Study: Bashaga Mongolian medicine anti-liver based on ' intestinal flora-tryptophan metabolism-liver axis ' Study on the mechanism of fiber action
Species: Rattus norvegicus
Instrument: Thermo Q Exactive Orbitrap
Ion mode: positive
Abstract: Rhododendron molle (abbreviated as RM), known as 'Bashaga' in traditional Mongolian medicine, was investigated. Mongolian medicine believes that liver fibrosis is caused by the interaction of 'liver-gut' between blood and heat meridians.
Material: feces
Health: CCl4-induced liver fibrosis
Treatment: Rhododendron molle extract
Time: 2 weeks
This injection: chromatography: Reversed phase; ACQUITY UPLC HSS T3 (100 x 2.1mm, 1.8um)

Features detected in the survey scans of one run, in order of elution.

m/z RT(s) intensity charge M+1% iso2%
441.2977 601 1.6e6 1 44 -
550.3867 601 1.5e6 1 35 -
517.3709 601 1.5e6 1 26 -
425.3415 601 1.4e6 - - -
569.3833 601 1.4e6 1 36 -
614.4466 601 1.3e6 1 39 -
411.3615 601 1.3e6 1 39 -
359.3058 601 8.2e5 - - -
431.3524 601 3.7e5 - - -
879.5742 601 3.4e5 - - -
323.2946 601 2.2e5 - - -
570.4204 604 2.1e6 1 20 -
401.3415 604 1.4e6 1 31 -
303.2318 604 8.3e5 - - -
451.3630 604 8.3e5 - - -
495.3083 604 5.0e5 - - -
482.3319 604 4.2e5 - - -
538.5194 604 4.0e5 - - -
834.4824 604 3.5e5 - - -
902.6056 604 2.3e5 - - -
429.3187 606 2.6e6 1 27 -
245.2262 606 2.3e6 - - -
407.3368 606 1.2e6 - - -
351.2894 606 8.9e5 - - -
439.3206 606 8.2e5 - - -
437.3028 606 7.3e5 - - -
110.5221 606 4.9e5 - - -
413.3048 606 4.0e5 - - -
380.3367 608 2.3e6 1 23 -
455.3135 608 1.7e6 1 32 -
322.2739 608 1.4e6 - - -
415.3206 608 1.3e6 1 25 -
336.3107 608 1.3e6 - - -
297.2404 608 1.3e6 - - -
305.2474 608 8.0e5 - - -
319.2634 608 6.7e5 - - -
857.5618 608 3.9e5 2 82 -
814.0369 608 3.2e5 - - -
880.0759 608 3.0e5 - - -
816.5158 608 2.4e5 - - -
443.3345 608 2.2e5 - - -
526.3949 610 2.5e6 1 28 -
421.3097 610 6.6e5 - - -
531.3492 610 5.4e5 - - -
131.1651 610 2.0e5 - - -
336.2377 610 1.8e5 - - -
479.3133 612 1.1e6 - - -
446.3263 612 5.7e5 - - -
285.2424 614 2.1e6 - - -
423.2890 614 1.7e6 - - -
397.3829 614 1.7e6 1 35 -
271.2267 614 1.6e6 - - -
307.2245 614 1.5e6 - - -
423.3259 614 1.3e6 - - -
487.3243 614 1.3e6 - - -
358.3316 614 1.2e6 - - -
463.2789 614 1.1e6 - - -
200.2276 614 1.1e6 - - -
471.3467 614 8.1e5 - - -
495.3441 614 6.3e5 - - -
663.4805 614 5.5e5 - - -
833.4791 614 5.2e5 - - -
836.0495 614 5.0e5 - - -
326.2690 614 4.9e5 - - -
813.5361 614 4.7e5 - - -
280.2351 614 4.6e5 - - -
418.2464 614 4.4e5 - - -
395.3306 614 4.3e5 - - -
381.3153 614 4.3e5 - - -
771.9874 614 3.7e5 - - -
285.2788 616 2.0e6 - - -
433.3406 616 1.6e6 - - -
442.4616 616 1.5e6 1 37 -
342.3003 616 1.2e6 - - -
443.3521 616 1.1e6 - - -
633.4699 616 8.8e5 - - -
873.5490 616 7.1e5 - - -
936.6090 616 5.9e5 2 91 -
352.3208 616 5.1e5 - - -
917.0731 616 4.9e5 2 122 -
203.1796 616 4.7e5 - - -
769.5094 616 4.7e5 2 74 -
791.5227 616 4.6e5 2 68 -
207.1746 616 4.3e5 - - -
645.0929 616 3.5e5 3 123 -
725.4831 616 3.4e5 - - -
794.0001 616 3.3e5 2 130 -
359.2017 616 3.2e5 - - -
898.5408 616 3.2e5 - - -
556.5299 616 3.1e5 - - -
646.7452 616 3.1e5 3 168 -
747.9978 616 3.0e5 - - -
661.7542 616 2.9e5 - - -
676.4297 616 2.7e5 - - -
331.2241 618 2.2e6 - - -
443.2978 618 1.6e6 - - -
277.2162 618 1.6e6 - - -
110.5220 618 1.2e6 - - -
870.5698 618 1.2e6 1 57 -
165.0912 618 9.5e5 - - -
284.9108 618 7.2e5 - - -
354.4094 618 4.5e5 - - -
374.3035 618 4.3e5 - - -
155.9930 618 4.1e5 - - -
939.5887 618 3.8e5 - - -
389.2483 618 3.8e5 - - -
705.9483 618 3.2e5 - - -
181.1588 618 3.1e5 - - -
750.4760 618 2.6e5 - - -
172.1696 618 2.5e5 - - -
112.5198 621 1.5e6 - - -
427.3033 621 1.3e6 - - -
490.3088 621 9.7e5 2 56 -
165.9830 621 9.1e5 - - -
115.9644 621 8.0e5 - - -
895.0614 621 7.1e5 2 69 -
112.5182 621 7.0e5 - - -
875.5244 621 5.8e5 2 87 -
632.0684 621 4.9e5 - - -
387.3103 621 4.3e5 - - -
897.5370 621 4.2e5 2 95 -
111.0395 621 3.1e5 - - -
772.4883 621 3.0e5 - - -
332.3310 621 2.8e5 - - -
241.1798 621 2.7e5 - - -
364.2326 621 2.7e5 - - -
111.0166 621 2.7e5 - - -
399.2715 623 2.0e6 - - -
442.3077 623 1.8e6 - - -
328.2844 623 1.7e6 - - -
443.3144 623 1.6e6 - - -
100.5105 623 1.6e6 - - -
457.3674 623 1.3e6 - - -
553.4078 623 1.0e6 1 34 -
851.0342 623 1.0e6 1 45 -
873.0475 623 9.2e5 1 61 -
892.5829 623 8.6e5 2 99 -
702.2128 623 7.8e5 - - -
445.1199 623 7.3e5 - - -
191.1066 623 7.1e5 - - -
703.2131 623 6.9e5 - - -
914.5959 623 6.1e5 2 99 -
151.0754 623 5.7e5 - - -
485.3241 623 4.2e5 - - -
920.0522 623 4.1e5 - - -
617.3938 623 3.8e5 3 105 -
703.4717 623 3.6e5 - - -
891.5191 623 3.4e5 - - -
727.9603 623 3.0e5 - - -
630.4168 623 2.8e5 - - -
497.3600 625 2.5e6 1 37 -
826.5434 625 1.4e6 2 74 -
804.5303 625 1.4e6 2 78 -
367.1889 625 1.3e6 - - -
871.0715 625 1.2e6 2 55 -
848.5572 625 1.2e6 2 81 -
782.5175 625 1.1e6 2 118 -
829.0216 625 1.1e6 2 78 -
761.0057 625 1.0e6 - - -
163.9906 625 1.0e6 - - -
138.9954 625 9.4e5 - - -
853.5109 625 8.4e5 - - -
196.0169 625 8.0e5 - - -
179.9855 625 7.9e5 - - -
152.9950 625 7.3e5 - - -
765.4594 625 6.3e5 2 72 -
128.9509 625 5.6e5 - - -
153.9934 625 5.3e5 - - -
704.2119 625 5.1e5 - - -
205.1224 625 4.8e5 - - -
182.0179 625 4.4e5 - - -
367.3359 625 4.1e5 - - -
153.0110 625 3.9e5 - - -
388.7238 625 3.6e5 - - -
772.6140 625 3.4e5 - - -
747.4970 625 3.4e5 - - -
111.9847 625 2.8e5 - - -
415.3568 627 1.8e6 1 44 -
143.9810 627 1.7e6 - - -
807.0084 627 1.1e6 - - -
340.2844 627 9.7e5 - - -
140.9957 627 9.3e5 - - -
109.5220 627 9.1e5 - - -
809.4859 627 8.8e5 2 82 -
453.3341 627 7.6e5 - - -
831.4982 627 7.5e5 2 86 -
562.5666 627 6.2e5 - - -
147.0652 627 3.6e5 - - -
111.0444 627 2.8e5 - - -
221.0121 627 2.7e5 - - -
183.0100 629 2.3e6 - - -
355.2454 629 1.4e6 - - -
223.9884 629 1.3e6 - - -
350.2899 629 1.3e6 - - -
398.2316 629 1.2e6 - - -
158.9861 629 1.1e6 - - -
114.0169 629 7.7e5 - - -
383.3670 629 7.7e5 - - -
851.5359 629 7.6e5 - - -
333.2634 629 7.3e5 - - -
